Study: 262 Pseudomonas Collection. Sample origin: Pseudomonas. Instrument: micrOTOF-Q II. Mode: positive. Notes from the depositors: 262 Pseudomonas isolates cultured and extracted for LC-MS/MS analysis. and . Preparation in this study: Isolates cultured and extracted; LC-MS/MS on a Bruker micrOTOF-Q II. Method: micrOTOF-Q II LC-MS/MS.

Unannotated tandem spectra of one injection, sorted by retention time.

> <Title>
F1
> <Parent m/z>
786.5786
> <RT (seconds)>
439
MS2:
- mass_to_charge: 235.099; int: 152
- mass_to_charge: 279.089; int: 535
- mass_to_charge: 297.097; int: 234
- mass_to_charge: 353.160; int: 125
- mass_to_charge: 505.277; int: 308
- mass_to_charge: 565.299; int: 166
- mass_to_charge: 617.400; int: 482
- mass_to_charge: 674.460; int: 210
- mass_to_charge: 675.463; int: 164
- mass_to_charge: 677.426; int: 388
- mass_to_charge: 729.526; int: 533
- mass_to_charge: 730.534; int: 120
- mass_to_charge: 784.567; int: 208
- mass_to_charge: 786.585; int: 999
$$$$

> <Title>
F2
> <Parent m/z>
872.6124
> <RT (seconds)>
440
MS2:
- mass_to_charge: 259.097; int: 139
- mass_to_charge: 277.105; int: 232
- mass_to_charge: 287.091; int: 325
- mass_to_charge: 305.104; int: 388
- mass_to_charge: 323.112; int: 424
- mass_to_charge: 362.157; int: 168
- mass_to_charge: 700.472; int: 166
- mass_to_charge: 703.428; int: 178
- mass_to_charge: 812.601; int: 250
- mass_to_charge: 815.579; int: 160
- mass_to_charge: 868.653; int: 179
- mass_to_charge: 869.640; int: 146
- mass_to_charge: 870.614; int: 610
- mass_to_charge: 872.621; int: 999
$$$$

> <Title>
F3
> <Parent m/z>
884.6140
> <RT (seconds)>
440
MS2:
- mass_to_charge: 300.170; int: 39
- mass_to_charge: 302.173; int: 59
- mass_to_charge: 328.156; int: 70
- mass_to_charge: 346.173; int: 41
- mass_to_charge: 356.156; int: 36
- mass_to_charge: 374.159; int: 139
- mass_to_charge: 392.166; int: 40
- mass_to_charge: 600.356; int: 58
- mass_to_charge: 712.476; int: 149
- mass_to_charge: 713.483; int: 59
- mass_to_charge: 772.496; int: 47
- mass_to_charge: 824.600; int: 121
- mass_to_charge: 825.602; int: 76
- mass_to_charge: 884.623; int: 999
$$$$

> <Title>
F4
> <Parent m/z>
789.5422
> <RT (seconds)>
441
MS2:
- mass_to_charge: 251.094; int: 21
- mass_to_charge: 261.079; int: 27
- mass_to_charge: 279.087; int: 93
- mass_to_charge: 297.098; int: 58
- mass_to_charge: 505.277; int: 43
- mass_to_charge: 617.402; int: 104
- mass_to_charge: 618.404; int: 41
- mass_to_charge: 674.459; int: 25
- mass_to_charge: 677.421; int: 55
- mass_to_charge: 729.528; int: 113
- mass_to_charge: 730.532; int: 41
- mass_to_charge: 786.587; int: 104
- mass_to_charge: 787.589; int: 64
- mass_to_charge: 789.551; int: 999
$$$$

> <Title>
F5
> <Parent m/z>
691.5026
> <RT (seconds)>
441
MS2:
- mass_to_charge: 313.274; int: 27
- mass_to_charge: 449.250; int: 21
- mass_to_charge: 465.252; int: 21
- mass_to_charge: 467.259; int: 55
- mass_to_charge: 549.486; int: 189
- mass_to_charge: 550.489; int: 78
- mass_to_charge: 551.496; int: 39
- mass_to_charge: 577.369; int: 57
- mass_to_charge: 578.368; int: 36
- mass_to_charge: 579.384; int: 118
- mass_to_charge: 580.387; int: 73
- mass_to_charge: 689.498; int: 347
- mass_to_charge: 691.510; int: 999
$$$$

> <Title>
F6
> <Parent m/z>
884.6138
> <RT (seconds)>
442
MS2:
- mass_to_charge: 300.158; int: 37
- mass_to_charge: 302.174; int: 31
- mass_to_charge: 328.153; int: 47
- mass_to_charge: 330.167; int: 27
- mass_to_charge: 346.164; int: 27
- mass_to_charge: 374.160; int: 90
- mass_to_charge: 375.166; int: 29
- mass_to_charge: 600.349; int: 47
- mass_to_charge: 712.477; int: 81
- mass_to_charge: 713.485; int: 36
- mass_to_charge: 772.497; int: 36
- mass_to_charge: 824.600; int: 130
- mass_to_charge: 825.607; int: 50
- mass_to_charge: 884.624; int: 999
$$$$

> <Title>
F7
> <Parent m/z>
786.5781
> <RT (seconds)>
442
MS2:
- mass_to_charge: 207.101; int: 177
- mass_to_charge: 233.083; int: 139
- mass_to_charge: 235.096; int: 119
- mass_to_charge: 279.087; int: 607
- mass_to_charge: 297.099; int: 315
- mass_to_charge: 505.277; int: 259
- mass_to_charge: 562.338; int: 115
- mass_to_charge: 617.399; int: 756
- mass_to_charge: 674.461; int: 166
- mass_to_charge: 675.463; int: 146
- mass_to_charge: 677.425; int: 272
- mass_to_charge: 729.525; int: 666
- mass_to_charge: 784.565; int: 237
- mass_to_charge: 786.587; int: 999
$$$$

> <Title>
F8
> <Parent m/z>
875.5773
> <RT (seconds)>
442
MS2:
- mass_to_charge: 221.079; int: 82
- mass_to_charge: 245.084; int: 54
- mass_to_charge: 259.098; int: 139
- mass_to_charge: 277.109; int: 139
- mass_to_charge: 287.094; int: 168
- mass_to_charge: 305.103; int: 241
- mass_to_charge: 306.106; int: 54
- mass_to_charge: 323.114; int: 275
- mass_to_charge: 379.171; int: 73
- mass_to_charge: 703.441; int: 64
- mass_to_charge: 815.548; int: 56
- mass_to_charge: 872.624; int: 149
- mass_to_charge: 873.635; int: 75
- mass_to_charge: 875.589; int: 999
$$$$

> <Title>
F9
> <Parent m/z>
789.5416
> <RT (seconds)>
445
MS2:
- mass_to_charge: 233.083; int: 32
- mass_to_charge: 251.095; int: 28
- mass_to_charge: 261.079; int: 44
- mass_to_charge: 279.088; int: 141
- mass_to_charge: 297.098; int: 65
- mass_to_charge: 505.277; int: 46
- mass_to_charge: 617.403; int: 86
- mass_to_charge: 618.408; int: 28
- mass_to_charge: 677.425; int: 31
- mass_to_charge: 729.527; int: 80
- mass_to_charge: 730.533; int: 45
- mass_to_charge: 786.585; int: 82
- mass_to_charge: 787.589; int: 56
- mass_to_charge: 789.553; int: 999
$$$$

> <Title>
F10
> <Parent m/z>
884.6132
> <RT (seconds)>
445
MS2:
- mass_to_charge: 284.168; int: 27
- mass_to_charge: 328.153; int: 33
- mass_to_charge: 374.162; int: 94
- mass_to_charge: 392.173; int: 24
- mass_to_charge: 600.350; int: 52
- mass_to_charge: 601.355; int: 26
- mass_to_charge: 712.481; int: 92
- mass_to_charge: 713.483; int: 68
- mass_to_charge: 772.494; int: 42
- mass_to_charge: 773.502; int: 25
- mass_to_charge: 775.527; int: 22
- mass_to_charge: 824.600; int: 120
- mass_to_charge: 825.601; int: 90
- mass_to_charge: 884.623; int: 999
$$$$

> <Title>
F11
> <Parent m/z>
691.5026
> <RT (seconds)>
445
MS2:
- mass_to_charge: 353.121; int: 38
- mass_to_charge: 465.244; int: 135
- mass_to_charge: 467.258; int: 41
- mass_to_charge: 535.332; int: 76
- mass_to_charge: 549.485; int: 336
- mass_to_charge: 550.491; int: 79
- mass_to_charge: 551.498; int: 33
- mass_to_charge: 577.371; int: 187
- mass_to_charge: 578.371; int: 50
- mass_to_charge: 579.387; int: 125
- mass_to_charge: 580.382; int: 65
- mass_to_charge: 591.401; int: 46
- mass_to_charge: 689.498; int: 720
- mass_to_charge: 691.512; int: 999
$$$$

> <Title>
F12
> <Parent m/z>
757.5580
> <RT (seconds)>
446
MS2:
- mass_to_charge: 403.262; int: 387
- mass_to_charge: 431.254; int: 735
- mass_to_charge: 432.241; int: 518
- mass_to_charge: 433.234; int: 248
- mass_to_charge: 506.263; int: 295
- mass_to_charge: 515.387; int: 999
- mass_to_charge: 516.391; int: 421
- mass_to_charge: 645.443; int: 782
$$$$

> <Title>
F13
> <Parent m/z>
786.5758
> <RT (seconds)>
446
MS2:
- mass_to_charge: 207.101; int: 146
- mass_to_charge: 233.082; int: 208
- mass_to_charge: 235.095; int: 176
- mass_to_charge: 261.077; int: 425
- mass_to_charge: 279.087; int: 999
- mass_to_charge: 297.099; int: 500
- mass_to_charge: 353.158; int: 191
- mass_to_charge: 505.276; int: 400
- mass_to_charge: 617.402; int: 614
- mass_to_charge: 674.458; int: 155
- mass_to_charge: 677.426; int: 289
- mass_to_charge: 729.530; int: 477
- mass_to_charge: 784.568; int: 139
- mass_to_charge: 786.585; int: 696
$$$$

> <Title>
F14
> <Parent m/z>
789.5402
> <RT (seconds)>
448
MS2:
- mass_to_charge: 233.081; int: 44
- mass_to_charge: 251.093; int: 48
- mass_to_charge: 261.077; int: 48
- mass_to_charge: 279.087; int: 246
- mass_to_charge: 280.091; int: 31
- mass_to_charge: 297.099; int: 98
- mass_to_charge: 505.275; int: 38
- mass_to_charge: 617.402; int: 68
- mass_to_charge: 618.410; int: 29
- mass_to_charge: 729.526; int: 72
- mass_to_charge: 730.531; int: 34
- mass_to_charge: 785.555; int: 35
- mass_to_charge: 786.580; int: 29
- mass_to_charge: 789.551; int: 999
$$$$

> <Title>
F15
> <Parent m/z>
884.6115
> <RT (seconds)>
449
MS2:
- mass_to_charge: 318.165; int: 47
- mass_to_charge: 328.154; int: 37
- mass_to_charge: 346.166; int: 37
- mass_to_charge: 374.162; int: 87
- mass_to_charge: 600.353; int: 42
- mass_to_charge: 663.403; int: 50
- mass_to_charge: 712.477; int: 90
- mass_to_charge: 713.473; int: 48
- mass_to_charge: 772.497; int: 80
- mass_to_charge: 773.512; int: 36
- mass_to_charge: 775.531; int: 81
- mass_to_charge: 824.605; int: 120
- mass_to_charge: 825.602; int: 64
- mass_to_charge: 884.624; int: 999
$$$$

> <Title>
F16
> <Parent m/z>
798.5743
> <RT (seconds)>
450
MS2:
- mass_to_charge: 462.219; int: 33
- mass_to_charge: 574.331; int: 97
- mass_to_charge: 686.462; int: 169
- mass_to_charge: 687.464; int: 115
- mass_to_charge: 734.479; int: 57
- mass_to_charge: 795.585; int: 31
- mass_to_charge: 798.585; int: 999
$$$$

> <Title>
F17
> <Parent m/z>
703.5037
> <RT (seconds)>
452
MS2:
- mass_to_charge: 349.126; int: 13
- mass_to_charge: 367.135; int: 24
- mass_to_charge: 461.250; int: 28
- mass_to_charge: 479.259; int: 93
- mass_to_charge: 480.258; int: 28
- mass_to_charge: 563.495; int: 21
- mass_to_charge: 591.388; int: 184
- mass_to_charge: 592.388; int: 78
- mass_to_charge: 593.391; int: 18
- mass_to_charge: 703.513; int: 999
$$$$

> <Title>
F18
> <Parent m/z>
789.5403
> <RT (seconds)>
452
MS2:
- mass_to_charge: 233.082; int: 85
- mass_to_charge: 251.096; int: 42
- mass_to_charge: 279.088; int: 259
- mass_to_charge: 280.092; int: 41
- mass_to_charge: 297.096; int: 127
- mass_to_charge: 617.404; int: 70
- mass_to_charge: 677.419; int: 52
- mass_to_charge: 678.448; int: 44
- mass_to_charge: 729.520; int: 85
- mass_to_charge: 730.531; int: 37
- mass_to_charge: 785.548; int: 34
- mass_to_charge: 786.060; int: 70
- mass_to_charge: 786.561; int: 71
- mass_to_charge: 789.547; int: 999
$$$$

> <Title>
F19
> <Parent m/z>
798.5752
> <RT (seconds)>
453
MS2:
- mass_to_charge: 556.329; int: 116
- mass_to_charge: 574.336; int: 508
- mass_to_charge: 575.343; int: 225
- mass_to_charge: 686.461; int: 999
- mass_to_charge: 687.459; int: 527
- mass_to_charge: 688.461; int: 132
- mass_to_charge: 734.476; int: 265
$$$$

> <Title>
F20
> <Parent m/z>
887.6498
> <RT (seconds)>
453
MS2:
- mass_to_charge: 374.160; int: 72
- mass_to_charge: 663.405; int: 72
- mass_to_charge: 664.412; int: 53
- mass_to_charge: 773.520; int: 50
- mass_to_charge: 775.526; int: 186
- mass_to_charge: 776.538; int: 70
- mass_to_charge: 884.619; int: 296
- mass_to_charge: 885.635; int: 308
- mass_to_charge: 887.659; int: 999
$$$$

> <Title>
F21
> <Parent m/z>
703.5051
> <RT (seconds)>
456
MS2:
- mass_to_charge: 349.121; int: 8
- mass_to_charge: 367.134; int: 10
- mass_to_charge: 405.188; int: 7
- mass_to_charge: 461.252; int: 14
- mass_to_charge: 462.250; int: 5
- mass_to_charge: 479.261; int: 82
- mass_to_charge: 480.264; int: 20
- mass_to_charge: 517.312; int: 8
- mass_to_charge: 591.387; int: 157
- mass_to_charge: 592.392; int: 68
- mass_to_charge: 593.394; int: 14
- mass_to_charge: 703.515; int: 999
$$$$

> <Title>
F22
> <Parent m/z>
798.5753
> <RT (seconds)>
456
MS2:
- mass_to_charge: 574.336; int: 788
- mass_to_charge: 575.328; int: 219
- mass_to_charge: 686.467; int: 999
- mass_to_charge: 687.467; int: 666
- mass_to_charge: 688.464; int: 225
- mass_to_charge: 734.469; int: 282
$$$$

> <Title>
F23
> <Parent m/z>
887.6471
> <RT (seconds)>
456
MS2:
- mass_to_charge: 663.409; int: 389
- mass_to_charge: 775.529; int: 999
- mass_to_charge: 776.537; int: 324
- mass_to_charge: 777.520; int: 264
- mass_to_charge: 884.621; int: 720
- mass_to_charge: 885.643; int: 524
$$$$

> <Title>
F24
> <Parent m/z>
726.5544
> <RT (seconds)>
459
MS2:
- mass_to_charge: 683.462; int: 48
- mass_to_charge: 685.435; int: 999
- mass_to_charge: 686.439; int: 424
- mass_to_charge: 687.443; int: 118
$$$$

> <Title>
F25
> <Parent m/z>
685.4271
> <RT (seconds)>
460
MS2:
- mass_to_charge: 549.475; int: 8
- mass_to_charge: 685.436; int: 999
$$$$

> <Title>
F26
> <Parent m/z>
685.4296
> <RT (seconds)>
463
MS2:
- mass_to_charge: 685.439; int: 999
$$$$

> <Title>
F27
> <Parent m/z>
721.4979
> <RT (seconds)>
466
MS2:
- mass_to_charge: 551.332; int: 51
- mass_to_charge: 577.514; int: 225
- mass_to_charge: 578.524; int: 65
- mass_to_charge: 685.433; int: 999
- mass_to_charge: 686.431; int: 150
$$$$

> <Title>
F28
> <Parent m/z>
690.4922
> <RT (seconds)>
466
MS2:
- mass_to_charge: 549.486; int: 153
- mass_to_charge: 550.490; int: 44
- mass_to_charge: 551.492; int: 29
- mass_to_charge: 685.437; int: 275
- mass_to_charge: 686.439; int: 778
- mass_to_charge: 687.443; int: 999
- mass_to_charge: 688.442; int: 263
$$$$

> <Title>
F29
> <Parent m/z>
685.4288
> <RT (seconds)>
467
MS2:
- mass_to_charge: 685.437; int: 999
$$$$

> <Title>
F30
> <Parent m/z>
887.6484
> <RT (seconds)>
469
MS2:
- mass_to_charge: 663.412; int: 72
- mass_to_charge: 775.531; int: 190
- mass_to_charge: 776.533; int: 102
- mass_to_charge: 777.535; int: 43
- mass_to_charge: 885.658; int: 130
- mass_to_charge: 887.659; int: 999
$$$$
